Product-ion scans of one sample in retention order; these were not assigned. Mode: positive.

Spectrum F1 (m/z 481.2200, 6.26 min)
90.977  18, 160.821  3, 299.198  8, 327.229  5, 345.199  6, 345.237  100, 346.246  24

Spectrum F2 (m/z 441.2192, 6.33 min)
59.061  8, 67.999  4, 90.976  100, 117.019  5, 152.079  4, 158.966  20, 188.790  5, 250.818  5, 271.156  8, 327.226  85, 328.235  28, 373.232  76, 374.243  20

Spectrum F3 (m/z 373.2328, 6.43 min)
62.983  2, 64.978  3, 73.959  2, 90.976  100, 105.129  2, 110.108  2, 163.793  2, 327.167  3, 327.226  84, 328.231  26

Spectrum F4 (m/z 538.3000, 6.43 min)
90.977  3, 158.965  2, 282.279  3, 441.215  13, 442.226  3, 497.279  100, 498.283  38, 499.292  3

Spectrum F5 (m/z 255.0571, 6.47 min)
57.070  11, 60.045  9, 92.064  6, 109.103  6, 118.973  10, 120.988  16, 122.073  7, 182.196  7, 189.051  11, 212.239  15, 213.013  8, 255.058  100

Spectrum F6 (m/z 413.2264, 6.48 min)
90.977  93, 146.864  5, 238.294  6, 258.077  6, 299.198  11, 327.227  90, 345.202  8, 345.238  100, 346.246  22, 371.362  7, 373.234  50

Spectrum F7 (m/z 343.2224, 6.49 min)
89.061  4, 90.977  17, 107.968  17, 121.037  4, 163.077  4, 220.889  4, 247.196  3, 249.943  4, 299.199  16, 343.222  100

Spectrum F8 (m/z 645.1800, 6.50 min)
90.977  71, 158.966  9, 171.151  9, 224.795  8, 257.994  8, 289.722  7, 327.226  69, 328.237  11, 338.019  8, 373.232  100, 374.243  25

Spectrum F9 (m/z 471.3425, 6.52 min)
64.978  8, 90.977  100, 104.992  86, 127.901  8, 132.988  9, 158.964  79, 198.997  8, 226.954  16, 261.731  9, 336.947  8, 350.688  7, 471.349  63

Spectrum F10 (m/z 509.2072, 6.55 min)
73.029  4, 90.976  100, 97.883  3, 158.965  6, 167.107  4, 298.712  4, 304.700  4, 327.226  85, 328.235  21, 373.232  60, 374.240  16, 418.798  5, 438.785  4

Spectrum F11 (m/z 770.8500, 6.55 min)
90.977  75, 129.839  4, 158.966  67, 225.738  5, 226.952  100, 250.855  5, 274.023  4, 294.941  6, 393.874  4

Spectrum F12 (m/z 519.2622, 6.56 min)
80.948  3, 90.977  2, 250.996  2, 251.049  2, 253.275  2, 307.112  4, 315.195  10, 327.232  2, 363.178  4, 519.261  100

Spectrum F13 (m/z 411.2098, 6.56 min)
69.045  10, 76.090  5, 87.964  6, 90.977  30, 107.968  14, 177.016  6, 197.092  6, 218.266  6, 285.197  6, 299.197  9, 325.215  10, 333.703  7, 343.222  100, 344.229  12, 345.203  12, 345.237  63, 367.081  6

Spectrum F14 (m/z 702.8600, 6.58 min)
90.977  74, 91.058  12, 158.964  72, 180.176  3, 226.951  100, 271.240  3, 294.943  16, 299.065  3, 355.075  4, 359.032  3, 362.931  6, 494.348  3

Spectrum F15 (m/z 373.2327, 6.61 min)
90.976  100, 158.965  3, 327.226  92, 328.230  24, 373.235  20

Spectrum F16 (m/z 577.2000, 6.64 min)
73.029  7, 90.977  75, 104.020  5, 308.166  6, 327.226  75, 328.235  10, 373.232  100, 374.240  11, 405.102  6, 405.153  6, 473.402  5

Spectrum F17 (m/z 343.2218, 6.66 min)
88.868  2, 89.060  3, 90.977  12, 98.946  2, 107.968  14, 121.037  2, 153.977  2, 175.062  2, 299.195  17, 327.205  3, 343.222  100

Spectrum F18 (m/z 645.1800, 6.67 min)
55.023  5, 59.021  5, 90.977  59, 164.922  12, 206.859  6, 282.035  6, 327.225  69, 328.236  9, 373.231  100, 374.241  14

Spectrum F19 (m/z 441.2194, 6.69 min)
59.061  12, 71.086  4, 73.029  4, 90.977  100, 96.916  3, 104.028  3, 158.966  8, 170.967  4, 271.157  5, 327.226  97, 328.235  20, 373.232  88, 374.241  21

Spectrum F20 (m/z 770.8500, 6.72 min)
90.976  62, 158.966  62, 226.951  100, 294.940  5, 356.350  3, 362.929  9, 460.651  3, 495.495  3

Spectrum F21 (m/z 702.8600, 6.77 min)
90.977  76, 91.058  4, 158.964  68, 167.057  2, 226.951  100, 227.958  2, 277.740  2, 294.942  11, 355.073  3, 362.931  8, 563.228  2, 611.001  2

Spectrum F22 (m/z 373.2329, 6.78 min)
90.977  100, 158.966  3, 170.965  3, 236.065  2, 327.226  93, 328.229  17, 373.234  18

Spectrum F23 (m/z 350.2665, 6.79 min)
57.070  4, 71.086  4, 90.977  7, 280.901  5, 304.260  100, 305.269  23, 311.128  10, 311.199  6, 317.055  5, 350.266  98

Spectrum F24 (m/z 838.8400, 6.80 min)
57.017  5, 73.029  7, 90.976  61, 158.964  49, 226.951  100, 237.789  6, 294.941  20, 362.928  17, 807.164  6

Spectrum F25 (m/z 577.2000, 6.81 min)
90.977  65, 142.940  8, 158.965  7, 164.920  77, 202.842  4, 327.226  77, 328.236  9, 373.233  100, 374.243  20, 449.114  5, 450.495  5

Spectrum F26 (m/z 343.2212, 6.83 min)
86.072  4, 89.060  4, 90.977  19, 107.967  7, 133.088  3, 140.070  3, 218.236  3, 282.079  3, 299.200  15, 343.221  100

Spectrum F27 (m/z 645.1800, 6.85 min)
52.920  4, 90.977  60, 142.940  9, 158.966  7, 164.909  8, 164.922  40, 232.911  20, 327.225  60, 373.232  100, 374.241  21

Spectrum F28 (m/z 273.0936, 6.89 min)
83.904  1, 90.977  1, 150.103  5, 201.166  1, 205.046  1, 233.078  1, 273.094  100

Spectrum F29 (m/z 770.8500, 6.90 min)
90.977  59, 103.942  2, 158.964  67, 226.931  6, 226.951  100, 227.958  3, 294.944  11, 362.933  10, 529.334  2, 736.562  2

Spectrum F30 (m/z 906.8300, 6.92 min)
67.088  4, 87.968  4, 90.977  51, 158.966  52, 226.930  9, 226.951  100, 227.956  5, 343.691  5, 362.932  20, 402.435  6, 430.923  8, 435.294  5, 515.465  5

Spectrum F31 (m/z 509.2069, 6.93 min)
77.032  4, 78.019  4, 90.976  98, 144.879  4, 158.966  18, 254.250  9, 271.885  4, 282.282  8, 302.073  5, 327.227  100, 328.229  31, 356.721  5, 373.232  93, 374.242  29

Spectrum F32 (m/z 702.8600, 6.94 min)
90.977  65, 91.058  2, 158.964  71, 226.931  5, 226.951  100, 227.957  2, 294.938  12, 362.932  8, 430.920  2

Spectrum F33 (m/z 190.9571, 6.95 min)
108.904  100, 133.066  3, 149.083  2, 149.931  61, 167.941  16, 190.960  2

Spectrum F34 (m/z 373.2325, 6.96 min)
90.977  90, 158.965  2, 327.191  7, 327.226  100, 328.230  20, 373.235  18

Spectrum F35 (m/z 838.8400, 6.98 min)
54.011  3, 73.029  4, 90.977  48, 158.964  60, 226.951  100, 294.943  13, 362.933  19, 430.917  5

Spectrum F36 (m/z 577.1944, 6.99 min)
90.977  73, 112.844  5, 158.966  6, 164.922  21, 226.952  6, 259.321  5, 327.226  94, 328.236  26, 333.697  5, 365.218  5, 373.232  100, 374.242  22, 381.747  6, 408.662  5, 441.227  7, 462.933  5, 570.858  6

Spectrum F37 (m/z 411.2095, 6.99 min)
69.045  7, 90.977  19, 107.967  11, 299.199  7, 343.221  100, 344.231  26, 345.205  9, 345.243  41, 367.193  7

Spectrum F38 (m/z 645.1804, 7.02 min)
90.977  52, 164.922  9, 182.972  7, 226.954  6, 238.955  6, 327.226  68, 328.236  22, 373.232  100, 374.241  19, 471.959  6

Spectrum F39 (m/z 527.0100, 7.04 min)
61.086  5, 83.999  5, 90.977  24, 107.130  5, 131.881  6, 226.254  5, 251.728  6, 255.058  100, 323.050  21, 379.305  6

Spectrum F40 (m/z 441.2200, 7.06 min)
59.058  3, 59.061  20, 85.081  3, 90.977  100, 102.939  4, 158.965  6, 238.954  4, 327.226  90, 328.235  15, 354.264  4, 373.232  79, 374.242  16

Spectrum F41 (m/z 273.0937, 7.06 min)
94.053  1, 149.098  1, 150.103  6, 232.156  1, 233.078  2, 273.094  100

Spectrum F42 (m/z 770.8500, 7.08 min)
90.977  55, 158.964  61, 226.931  5, 226.951  100, 227.957  3, 294.943  9, 362.926  12

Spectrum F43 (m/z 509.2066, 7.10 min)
66.959  3, 73.029  3, 89.060  5, 90.977  100, 158.965  7, 327.226  86, 328.229  26, 373.232  81, 374.243  16

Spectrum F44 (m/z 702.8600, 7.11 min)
90.977  68, 158.964  64, 226.931  5, 226.951  100, 227.958  4, 294.937  12, 362.928  9

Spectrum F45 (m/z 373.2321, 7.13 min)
90.977  100, 327.226  89, 328.229  24, 373.237  19

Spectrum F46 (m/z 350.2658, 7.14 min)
54.914  4, 90.977  7, 147.004  5, 163.925  4, 291.683  4, 304.260  100, 305.268  24, 311.127  10, 312.014  5, 350.266  86

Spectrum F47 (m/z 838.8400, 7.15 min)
73.029  6, 79.952  2, 90.976  56, 158.964  57, 226.930  5, 226.951  100, 227.957  4, 235.235  3, 294.943  13, 297.815  3, 314.334  3, 362.932  16, 369.764  3, 430.920  4, 575.637  3, 817.841  3, 834.262  3

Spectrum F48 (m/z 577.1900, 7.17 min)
90.976  65, 97.107  5, 158.965  7, 238.954  5, 327.227  75, 328.236  27, 373.232  100, 374.238  13, 388.883  7

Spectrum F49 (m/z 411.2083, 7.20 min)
69.046  10, 90.977  11, 107.968  10, 126.043  6, 130.006  6, 272.953  7, 298.735  7, 299.198  10, 325.216  7, 343.221  100, 344.230  8, 345.205  13, 345.244  33, 371.221  11

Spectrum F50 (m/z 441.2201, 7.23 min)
59.061  21, 90.976  100, 121.066  3, 158.965  7, 235.165  4, 271.158  4, 277.341  4, 327.226  94, 328.235  19, 373.233  73, 374.242  17, 375.245  3

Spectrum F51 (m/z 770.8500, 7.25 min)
90.977  68, 158.964  72, 226.931  6, 226.951  100, 227.956  3, 239.031  2, 294.937  15, 362.932  10, 453.541  2, 706.401  2, 750.544  2

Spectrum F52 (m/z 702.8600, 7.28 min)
90.977  64, 158.964  68, 226.931  5, 226.951  100, 227.958  2, 294.938  12, 362.932  6

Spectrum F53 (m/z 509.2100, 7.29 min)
90.977  86, 158.965  7, 327.226  100, 328.236  23, 329.241  4, 345.951  4, 373.233  68, 374.243  24, 482.300  4

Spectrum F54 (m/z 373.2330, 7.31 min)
90.977  92, 109.875  2, 158.966  2, 327.226  100, 328.231  20, 373.236  19

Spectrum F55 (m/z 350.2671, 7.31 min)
215.171  4, 224.092  4, 224.813  5, 240.777  5, 254.060  4, 272.340  4, 304.260  84, 305.269  15, 311.126  13, 311.202  7, 350.267  100

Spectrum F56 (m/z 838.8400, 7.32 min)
59.050  2, 73.029  4, 89.060  3, 90.977  66, 130.893  3, 158.964  66, 226.931  6, 226.951  100, 294.942  13, 362.931  10, 387.675  2, 430.917  8, 439.755  2, 545.077  3, 567.642  3, 660.196  3

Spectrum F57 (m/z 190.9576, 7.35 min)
108.904  100, 133.066  2, 149.083  4, 149.931  56, 167.942  15, 190.960  2

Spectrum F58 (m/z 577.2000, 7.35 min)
75.016  4, 90.977  69, 158.966  6, 177.848  4, 327.027  5, 327.226  95, 328.234  19, 373.232  100, 374.243  23, 386.096  5, 509.215  6

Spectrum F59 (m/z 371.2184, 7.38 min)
59.050  3, 90.977  100, 101.034  3, 103.076  4, 325.211  22, 327.226  100

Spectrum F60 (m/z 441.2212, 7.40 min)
59.061  17, 71.086  4, 90.977  100, 158.966  14, 220.231  3, 225.899  3, 235.034  3, 327.226  90, 328.235  19, 373.232  78, 374.243  16, 409.289  4

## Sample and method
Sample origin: Homo sapiens
MS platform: Q Exactive
Preparation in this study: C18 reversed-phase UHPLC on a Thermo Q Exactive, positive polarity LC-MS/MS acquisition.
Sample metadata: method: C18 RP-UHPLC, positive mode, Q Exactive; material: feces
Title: ONR HumanStudy
